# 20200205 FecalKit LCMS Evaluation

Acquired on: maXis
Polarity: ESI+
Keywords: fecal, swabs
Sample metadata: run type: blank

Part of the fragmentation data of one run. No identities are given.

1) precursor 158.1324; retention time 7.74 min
**top (60-100%)** 158.132
**mid (5-25%)** 115.938

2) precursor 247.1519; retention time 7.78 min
**top (60-100%)** 124.062
**mid (5-25%)** 148.062,247.148
**low (0-5%)** 107.936,125.059,157.072,165.090,203.119,204.122,206.124

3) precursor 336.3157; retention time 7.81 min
**top (60-100%)** 95.055,123.091,319.294,336.316
**high (25-60%)** 80.917,107.058,109.073,111.091,114.064,182.134

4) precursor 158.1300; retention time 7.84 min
**top (60-100%)** 158.131
**mid (5-25%)** 100.008,115.938,117.932,122.004,128.925,133.953,145.061

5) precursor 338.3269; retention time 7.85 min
**top (60-100%)** 338.332
**high (25-60%)** 81.039
**mid (5-25%)** 151.126,251.229,265.128,303.298,319.289,321.303,322.306,336.319

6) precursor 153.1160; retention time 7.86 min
**top (60-100%)** 153.116
**mid (5-25%)** 111.057,124.058,124.938
**low (0-5%)** 126.043,137.061

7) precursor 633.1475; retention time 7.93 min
**top (60-100%)** 633.152
**mid (5-25%)** 112.927,132.951,182.062,247.175,277.197,344.943,401.085,582.367,618.015

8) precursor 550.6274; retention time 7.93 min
**top (60-100%)** 550.621
**mid (5-25%)** 125.109,183.080,184.875,298.337,329.152,371.055,385.163,451.230,513.175

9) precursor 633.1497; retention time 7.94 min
**top (60-100%)** 633.154
**mid (5-25%)** 149.026,224.048,255.108,268.950,270.962,559.290,574.957
**low (0-5%)** 113.032,313.881

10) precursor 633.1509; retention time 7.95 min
**top (60-100%)** 633.150
**mid (5-25%)** 373.094
**low (0-5%)** 248.980,281.041,291.196,357.060,372.087,447.125,505.230,631.489

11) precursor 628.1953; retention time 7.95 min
**top (60-100%)** 223.051,266.987,284.993,299.052,355.062,371.090
**high (25-60%)** 149.019,207.011,225.024,357.058

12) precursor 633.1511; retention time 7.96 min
**top (60-100%)** 633.151
**low (0-5%)** 207.017,224.046,225.022,268.981,371.100,372.097,373.091,375.090,563.103

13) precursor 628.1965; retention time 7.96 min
**top (60-100%)** 371.092
**high (25-60%)** 223.047,281.039,299.048,372.093
**mid (5-25%)** 225.025,266.985,355.062,356.066,373.099

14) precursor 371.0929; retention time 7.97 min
**top (60-100%)** 355.061
**high (25-60%)** 284.996
**mid (5-25%)** 92.030,155.088,169.107,299.046,328.156,356.067,369.178,369.299

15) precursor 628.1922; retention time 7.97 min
**top (60-100%)** 371.090
**high (25-60%)** 223.045,281.040,355.061,372.093
**mid (5-25%)** 207.013,225.025,266.984,297.069,445.116

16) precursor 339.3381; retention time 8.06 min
**top (60-100%)** 339.333
**high (25-60%)** 114.065,121.076,128.080,149.109,256.247,303.289,321.303,337.187
**mid (5-25%)** 111.058

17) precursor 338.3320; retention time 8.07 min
**top (60-100%)** 338.332
**mid (5-25%)** 83.054,85.070,100.045,128.081,254.231,256.247,296.284,303.289,321.302

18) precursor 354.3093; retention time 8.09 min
**top (60-100%)** 331.293,354.312
**high (25-60%)** 129.048,313.284,332.294
**mid (5-25%)** 74.992,113.050,191.087,295.152,295.266

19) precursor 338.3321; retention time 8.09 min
**top (60-100%)** 338.333
**mid (5-25%)** 80.918,81.036,83.053,97.074,121.074,128.082,163.125,321.310,336.176

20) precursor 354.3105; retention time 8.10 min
**top (60-100%)** 331.291
**high (25-60%)** 113.050,354.309
**mid (5-25%)** 74.994,99.033,129.047,141.091,295.265,313.282,332.294

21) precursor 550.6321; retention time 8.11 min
**top (60-100%)** 93.039,215.006,236.085,239.077,277.128,295.326,296.314,355.018,432.964,510.126

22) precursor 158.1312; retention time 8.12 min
**top (60-100%)** 158.132
**mid (5-25%)** 75.025,90.947,115.939,116.078,128.926
**low (0-5%)** 102.062,117.933

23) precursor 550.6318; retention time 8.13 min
**top (60-100%)** 550.628
**mid (5-25%)** 93.040,394.929,548.323
**low (0-5%)** 125.035,181.030,225.145,307.136,309.156,401.176

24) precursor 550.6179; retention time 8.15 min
**top (60-100%)** 298.331
**high (25-60%)** 80.917,109.074,210.024,482.795
**mid (5-25%)** 141.066,223.075,323.101,349.972,409.272

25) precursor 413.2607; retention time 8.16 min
**top (60-100%)** 413.258
**mid (5-25%)** 113.043,137.035,139.005,162.891,177.068,247.225,353.215,371.169,411.222

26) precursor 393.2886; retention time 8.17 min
**top (60-100%)** 148.999
**high (25-60%)** 393.287
**mid (5-25%)** 107.940,138.980,151.126,167.015,192.987,274.104,291.048,391.208

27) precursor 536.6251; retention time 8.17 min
**top (60-100%)** 175.126,184.870,190.980,256.246,261.066,309.076,337.144,355.061,521.481,533.380

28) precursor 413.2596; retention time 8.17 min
**top (60-100%)** 413.259
**mid (5-25%)** 145.074,188.991,219.120,301.125,327.144,411.109,411.204,411.302
**low (0-5%)** 411.259

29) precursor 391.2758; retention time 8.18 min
**top (60-100%)** 148.999
**mid (5-25%)** 95.058,113.104,150.001,165.044,167.010,389.193
**low (0-5%)** 80.918,109.070,162.889

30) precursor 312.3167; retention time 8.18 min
**top (60-100%)** 312.316
**high (25-60%)** 310.298
**mid (5-25%)** 82.914,97.046,97.071,107.059,181.060,267.085,293.277,298.676

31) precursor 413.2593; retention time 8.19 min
**top (60-100%)** 413.260
**mid (5-25%)** 123.014,301.136,411.205
**low (0-5%)** 102.033,165.034,181.141,222.068,237.092,375.010

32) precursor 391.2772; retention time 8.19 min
**top (60-100%)** 149.000
**mid (5-25%)** 113.104,123.054,132.961,151.143,167.013,168.020,180.081,273.133,295.111

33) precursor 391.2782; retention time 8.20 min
**top (60-100%)** 149.001
**mid (5-25%)** 78.943,114.108,150.001,150.946,177.068,279.146,293.001,303.210,333.162

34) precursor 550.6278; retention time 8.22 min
**top (60-100%)** 550.623
**mid (5-25%)** 184.866,195.052,298.336,385.130
**low (0-5%)** 107.056,201.141,253.094,325.158,367.201

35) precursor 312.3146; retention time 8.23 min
**top (60-100%)** 312.315
**mid (5-25%)** 310.304
**low (0-5%)** 82.912,108.060,109.039,136.023,170.134,179.090,237.091,251.136

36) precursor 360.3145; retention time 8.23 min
**top (60-100%)** 360.311
**mid (5-25%)** 80.918,125.073,137.029,162.883,181.063,184.870,191.930,301.197,358.147

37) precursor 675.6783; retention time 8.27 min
**top (60-100%)** 338.333
**mid (5-25%)** 321.304,339.337,340.337
**low (0-5%)** 83.054,125.071,143.102,153.028,303.295,322.305

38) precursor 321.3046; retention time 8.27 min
**top (60-100%)** 321.305
**mid (5-25%)** 83.054,85.073,95.055,135.092,184.876,304.287,319.103,319.213,319.293

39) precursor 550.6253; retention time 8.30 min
**top (60-100%)** 550.626
**mid (5-25%)** 80.917,197.059,226.937,263.104,298.335,329.150,397.207,437.188,488.304

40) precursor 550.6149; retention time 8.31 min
**top (60-100%)** 298.334
**high (25-60%)** 80.918,123.019,216.079,224.863
**mid (5-25%)** 124.018,137.105,199.967,299.340,437.221

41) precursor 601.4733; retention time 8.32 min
**top (60-100%)** 178.980
**high (25-60%)** 164.965
**mid (5-25%)** 166.963,184.867,258.109,429.218,532.482,598.308,599.299,599.450

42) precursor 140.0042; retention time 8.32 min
**top (60-100%)** 80.915,116.947
**high (25-60%)** 94.035,97.036,99.025,115.933,122.044,123.897
**mid (5-25%)** 111.056

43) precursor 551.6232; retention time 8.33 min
**top (60-100%)** 551.628
**high (25-60%)** 184.867,298.335
**mid (5-25%)** 169.104,236.082,267.106,277.128,349.940,351.169,355.142

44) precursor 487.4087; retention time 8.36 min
**top (60-100%)** 487.410
**mid (5-25%)** 133.073,247.040,368.959,371.155,415.191,425.129,426.725,427.936,441.733

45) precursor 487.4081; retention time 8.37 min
**top (60-100%)** 487.403
**mid (5-25%)** 80.917,113.107,184.874,239.117,344.968,360.211,387.099,446.966,485.199

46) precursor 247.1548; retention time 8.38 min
**top (60-100%)** 124.061
**mid (5-25%)** 125.064,206.120,247.154
**low (0-5%)** 107.939,148.065,165.091,189.097,190.103,207.124

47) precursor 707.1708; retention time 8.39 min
**top (60-100%)** 707.173
**mid (5-25%)** 226.979,263.217,329.163,360.751,363.244,369.180,439.196,500.979,611.560

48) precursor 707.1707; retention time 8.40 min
**top (60-100%)** 707.172
**mid (5-25%)** 179.048,281.047,329.163,339.289,459.895,511.252,611.026,704.464,705.552

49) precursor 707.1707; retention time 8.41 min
**top (60-100%)** 707.170
**low (0-5%)** 230.064,238.930,302.052,325.155,329.141,372.098,373.082,516.396,705.521

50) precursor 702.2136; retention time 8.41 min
**top (60-100%)** 371.097
**high (25-60%)** 207.016,225.027,266.988,281.040,297.068,341.002
**mid (5-25%)** 167.030,355.058,445.130

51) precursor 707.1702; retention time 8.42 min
**top (60-100%)** 707.172
**low (0-5%)** 201.110,285.000,297.076,355.057,357.054,358.058,371.092,373.094,447.126

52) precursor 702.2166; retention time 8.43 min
**top (60-100%)** 223.047,266.984,299.048,355.060,371.092
**high (25-60%)** 225.024,281.044,283.037,284.995,372.099

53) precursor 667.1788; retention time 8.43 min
**top (60-100%)** 429.084
**high (25-60%)** 225.024,266.984,341.006,355.057,356.063,359.017,360.020,430.080,431.081

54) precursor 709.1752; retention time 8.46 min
**top (60-100%)** 707.173
**high (25-60%)** 709.174
**low (0-5%)** 80.917,123.017,177.064,195.042,316.181,393.223,463.341,707.487

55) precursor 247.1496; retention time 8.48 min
**top (60-100%)** 124.061
**mid (5-25%)** 125.065,206.125,247.153
**low (0-5%)** 80.915,107.940,148.063,165.091,189.091,191.019

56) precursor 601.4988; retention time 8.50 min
**top (60-100%)** 178.980
**high (25-60%)** 194.975
**mid (5-25%)** 140.127,165.966,182.965,253.090,343.149,369.785,417.269,599.305

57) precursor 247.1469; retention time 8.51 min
**top (60-100%)** 124.061
**mid (5-25%)** 125.064
**low (0-5%)** 80.915,107.937,111.092,148.066,165.093,206.126,207.120

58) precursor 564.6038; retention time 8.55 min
**top (60-100%)** 124.060,184.871,237.094,271.106,275.156,310.302,337.150,396.960,460.329,561.289

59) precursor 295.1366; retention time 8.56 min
**top (60-100%)** 295.140
**high (25-60%)** 158.939,293.201
**mid (5-25%)** 80.919,90.946,165.068,195.082,221.103,293.127,293.169

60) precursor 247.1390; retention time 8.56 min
**top (60-100%)** 124.061
**mid (5-25%)** 125.063,148.063,165.090
**low (0-5%)** 80.917,123.060,149.060,166.099,189.093,206.116
